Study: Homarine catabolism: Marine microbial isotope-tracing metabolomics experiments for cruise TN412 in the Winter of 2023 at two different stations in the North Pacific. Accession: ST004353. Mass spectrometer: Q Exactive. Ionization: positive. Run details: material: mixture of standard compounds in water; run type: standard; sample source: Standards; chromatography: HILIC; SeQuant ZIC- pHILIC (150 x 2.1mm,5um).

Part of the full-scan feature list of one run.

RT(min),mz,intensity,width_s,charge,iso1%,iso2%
10.49,206.103,1.9e6,10,-,-,-
10.49,105.055,7.3e5,10,-,-,-
10.49,238.129,6.8e5,10,1,13,-
10.49,189.076,6.7e5,10,1,11,-
10.49,243.084,4.6e5,10,-,-,-
10.51,85.029,9.8e5,10,1,8,-
10.60,385.129,9.3e6,14,1,15,4
10.67,118.087,8.1e5,22,-,-,-
10.69,73.077,1.1e6,4,-,-,-
10.69,98.072,8.8e5,4,-,-,-
10.69,92.037,5.7e5,8,-,-,-
10.69,112.087,5.5e5,4,-,-,-
10.72,83.061,3.8e5,5,-,-,-
10.83,97.992,1.2e6,75,-,-,-
10.84,83.061,5.6e5,17,-,-,-
10.90,162.076,4.7e7,9,1,7,1
10.90,144.066,5.5e6,9,1,6,-
10.90,98.061,5.5e6,9,1,6,-
10.90,116.071,2.0e6,9,1,5,-
10.90,97.992,1.3e6,5,-,-,-
10.90,92.037,5.8e5,10,-,-,-
10.99,222.097,5.8e6,9,1,9,1
10.99,205.071,3.9e6,9,1,8,1
10.99,119.034,3.4e6,9,1,5,-
10.99,180.087,3.1e6,13,1,7,1
10.99,101.024,2.4e6,9,1,4,-
10.99,227.053,2.4e6,7,1,8,-
11.01,92.037,5.1e5,6,-,-,-
11.01,268.067,4.9e5,11,1,16,14
11.02,87.045,4.2e6,13,1,4,-
11.06,73.077,5.6e5,4,-,-,-
11.13,74.061,4.6e5,6,1,5,-
11.16,120.066,2.6e6,10,1,6,-
11.16,102.055,4.3e5,9,1,8,-
11.30,252.108,3.9e6,15,1,10,2
11.30,234.097,7.0e5,15,-,-,-
11.40,193.089,8.7e6,17,1,9,4
11.40,131.070,2.4e6,17,1,7,3
11.43,112.087,3.8e5,4,-,-,-
11.45,179.074,7.2e6,11,1,8,4
11.45,117.055,7.7e5,11,1,6,-
11.49,156.077,6.0e6,20,1,7,1
11.49,110.072,2.2e6,19,1,6,-
11.51,118.087,6.5e5,6,-,-,-
11.54,83.061,5.2e5,23,-,-,-
11.55,132.066,1.4e7,10,1,6,1
11.57,90.056,2.3e6,13,-,-,-
11.57,86.061,1.4e6,12,1,7,-
11.62,132.077,8.2e7,11,1,5,-
11.62,220.082,4.2e6,12,1,9,1
11.62,290.135,3.5e6,12,1,13,2
11.62,114.067,6.0e5,11,-,-,-
11.63,258.110,2.3e7,11,1,9,1
11.63,133.074,1.0e6,9,1,5,-
11.65,104.107,5.2e5,11,-,-,-
11.86,166.065,5.8e5,754,-,-,-
11.86,83.061,5.6e5,96,-,-,-
11.92,84.045,1.4e6,13,1,5,-
11.94,147.077,9.1e6,12,1,6,1
11.94,130.050,5.2e6,13,1,6,1
12.03,133.061,1.0e6,15,-,-,-
12.19,365.106,3.9e5,11,1,14,-
12.22,345.078,1.6e6,14,1,12,4
12.22,360.150,9.3e5,12,1,15,3
12.33,168.044,4.0e6,10,1,3,4
12.41,106.050,8.5e5,14,-,-,-
12.50,308.091,8.0e5,12,1,13,5
12.58,355.074,6.0e5,20,1,13,10
12.59,130.050,5.2e5,11,-,-,-
12.62,92.037,4.7e5,23,-,-,-
12.62,84.045,4.0e5,11,1,7,-
12.64,148.061,2.4e6,9,1,6,-
12.64,122.073,3.8e5,6,-,-,-
12.72,176.103,5.0e6,11,1,6,1
12.72,159.077,3.4e6,11,1,6,-
12.72,113.071,4.5e5,11,-,-,-
12.78,122.073,5.5e5,13,-,-,-
12.81,184.073,1.2e7,11,1,5,1
12.84,399.145,9.8e5,15,1,16,-
12.88,134.045,5.5e5,10,-,-,-
12.91,73.077,2.0e6,3,-,-,-
12.91,112.087,1.5e6,3,-,-,-
12.91,98.072,1.4e6,4,-,-,-
12.91,132.077,1.1e6,3,-,-,-
12.91,97.077,8.2e5,4,-,-,-
12.91,118.087,8.1e5,79,-,-,-
12.91,137.082,6.5e5,6,-,-,-
12.91,140.082,6.1e5,3,-,-,-
12.91,110.072,6.1e5,4,-,-,-
12.91,124.087,5.8e5,5,-,-,-
12.91,262.129,5.7e5,6,-,-,-
12.91,123.067,4.8e5,4,-,-,-
12.91,151.098,4.3e5,5,-,-,-
12.91,101.071,3.9e5,3,-,-,-
12.91,95.061,3.8e5,4,-,-,-
12.95,269.063,5.3e5,13,1,8,-
12.98,92.037,4.7e5,16,-,-,-
12.98,165.067,4.1e5,448,-,-,-
13.08,104.071,5.2e5,7,-,-,-
13.10,164.067,3.8e6,795,-,-,-
13.16,273.120,4.1e5,12,1,11,-
13.22,241.031,8.8e5,12,1,8,10
13.27,104.071,7.1e5,51,-,-,-
13.28,198.008,3.8e5,11,1,7,-
13.30,223.057,1.4e6,11,1,11,15
13.30,200.041,5.6e5,11,-,-,-
13.31,182.030,1.2e6,11,-,-,-
13.31,177.051,4.3e5,11,-,-,-
13.31,205.046,3.6e5,11,1,11,12
13.53,82.538,3.9e5,16,-,-,-
13.67,92.037,4.6e5,68,-,-,-
13.77,143.049,4.0e5,489,-,-,-
13.84,114.092,3.9e5,117,-,-,-
13.89,307.103,3.9e5,11,1,15,-
13.92,62.061,2.5e6,29,1,3,-
13.92,324.129,1.1e6,9,1,12,1
13.92,205.071,7.1e5,9,1,7,-
13.92,85.029,5.0e5,11,1,5,-
13.92,82.538,3.8e5,28,-,-,-
14.00,118.087,6.6e5,16,-,-,-
14.06,104.071,4.3e5,10,-,-,-
14.09,118.087,4.3e5,7,-,-,-
14.15,140.004,3.7e5,24,-,-,-
14.18,118.087,5.8e5,4,-,-,-
14.26,291.130,7.5e5,9,1,10,-
14.32,73.077,3.1e6,5,-,-,-
14.32,118.087,2.9e6,6,1,4,-
14.32,141.114,2.5e6,5,-,-,-
14.32,74.097,2.4e6,46,-,-,-
14.32,112.087,1.4e6,5,-,-,-
14.32,98.072,1.3e6,5,-,-,-
14.32,61.040,9.0e5,10,-,-,-
14.32,97.077,8.7e5,6,-,-,-
14.32,122.007,8.2e5,6,1,14,13
14.32,83.061,6.5e5,6,-,-,-
14.32,117.066,6.5e5,6,-,-,-
14.32,101.071,5.7e5,6,-,-,-
14.32,140.082,5.4e5,5,-,-,-
14.32,104.071,5.0e5,18,-,-,-
14.32,75.056,4.9e5,29,-,-,-
14.32,100.040,4.9e5,4,-,-,-
14.32,110.072,4.8e5,6,-,-,-
14.32,124.087,4.7e5,6,-,-,-
14.32,137.082,3.9e5,7,-,-,-
14.32,85.077,3.7e5,7,-,-,-
14.34,84.012,4.0e5,438,-,-,-
14.35,140.004,4.0e5,7,-,-,-
14.41,104.107,3.3e7,19,1,6,-
14.50,181.031,1.2e6,632,-,-,-
14.50,197.009,4.2e5,644,-,-,-
14.60,104.071,4.0e5,6,-,-,-
14.60,140.004,3.7e5,10,-,-,-
14.67,105.111,4.3e5,6,-,-,-
14.69,92.037,3.7e5,16,-,-,-
14.75,82.538,4.5e5,43,-,-,-
14.94,104.071,4.1e5,9,-,-,-
14.95,118.087,4.2e5,23,-,-,-
15.03,104.071,4.0e5,8,-,-,-
15.29,202.997,3.9e5,16,1,15,16
15.45,118.087,3.9e5,41,-,-,-
15.52,61.040,3.9e5,64,-,-,-
15.54,104.071,3.8e5,6,1,5,-
15.55,82.538,4.6e5,46,-,-,-
15.63,104.071,3.8e5,27,-,-,-
15.74,118.087,4.0e5,39,-,-,-
15.83,92.037,3.6e5,12,-,-,-
15.94,114.092,3.8e5,84,-,-,-
16.19,104.071,3.6e5,83,-,-,-
16.25,82.538,4.7e5,49,-,-,-
16.43,61.040,3.9e5,33,-,-,-
16.74,133.097,5.5e5,19,1,6,-
16.79,61.040,4.0e5,8,-,-,-
16.99,61.040,4.2e5,47,-,-,-
17.21,82.538,4.8e5,37,-,-,-
17.42,82.538,4.6e5,6,-,-,-
17.69,61.040,4.3e5,6,-,-,-
17.86,82.538,4.8e5,33,-,-,-
17.92,61.040,4.5e5,35,-,-,-
18.17,82.538,4.2e5,25,-,-,-
18.41,61.040,4.5e5,12,-,-,-
18.59,114.092,4.4e5,221,-,-,-
18.66,61.040,4.5e5,31,-,-,-
18.68,82.538,3.8e5,7,-,-,-
19.10,257.933,1.2e6,12,-,-,-
19.13,61.040,4.2e5,11,-,-,-
19.28,61.040,4.2e5,5,-,-,-
19.50,175.119,2.7e6,22,1,8,-
19.51,82.538,4.4e5,57,-,-,-
20.27,61.040,4.8e5,63,-,-,-
20.29,98.072,3.8e5,44,-,-,-
20.35,98.072,4.1e5,39,1,7,-
20.62,61.040,4.7e5,19,-,-,-
20.76,61.040,4.9e5,6,-,-,-
20.87,61.040,4.5e5,8,-,-,-
20.97,82.538,4.0e5,40,-,-,-
21.10,82.538,4.1e5,5,-,-,-
21.16,82.538,4.1e5,8,-,-,-
21.33,82.538,4.0e5,44,-,-,-
21.50,118.087,3.7e5,43,-,-,-
21.61,114.092,4.7e5,202,-,-,-
22.04,82.538,4.3e5,11,-,-,-
22.24,82.538,4.0e5,5,-,-,-
22.30,82.538,4.1e5,15,-,-,-
22.67,82.538,4.6e5,11,-,-,-
22.75,95.050,3.7e5,18,-,-,-
22.83,82.538,4.9e5,9,-,-,-
22.87,118.087,4.1e5,50,-,-,-
22.87,102.022,3.8e5,23,-,-,-
23.03,140.004,3.7e5,6,-,-,-
23.08,95.050,4.7e5,20,-,-,-
23.08,114.092,3.8e5,17,-,-,-
23.14,102.022,5.1e5,14,1,4,-
23.17,140.004,4.2e5,8,-,-,-
23.18,95.050,5.0e5,7,-,-,-
23.29,95.050,5.6e5,6,-,-,-
23.29,140.004,4.3e5,6,-,-,-
23.40,140.004,4.0e5,11,-,-,-
23.42,118.035,5.4e5,39,-,-,-
23.55,95.050,6.6e5,17,-,-,-
23.57,118.035,5.4e5,8,-,-,-
23.57,114.092,4.1e5,21,-,-,-
23.63,95.050,7.7e5,4,-,-,-
23.63,140.004,3.6e5,14,-,-,-
23.78,102.022,6.4e5,40,-,-,-
23.80,74.061,4.9e5,9,-,-,-
23.90,74.061,7.2e5,6,-,-,-
23.90,75.056,4.4e5,6,-,-,-
23.95,114.092,4.3e5,25,-,-,-
24.01,118.035,6.6e5,27,-,-,-
24.03,102.022,6.7e5,63,-,-,-
24.04,116.002,3.8e5,21,-,-,-
24.24,118.035,6.3e5,30,-,-,-
24.32,75.056,4.9e5,22,-,-,-
24.32,103.087,3.7e5,16,-,-,-
24.63,75.056,5.4e5,20,-,-,-
24.75,85.077,1.0e6,21,-,-,-
24.78,118.087,4.2e5,15,-,-,-
24.87,75.056,5.9e5,17,-,-,-
24.89,85.077,1.0e6,9,-,-,-
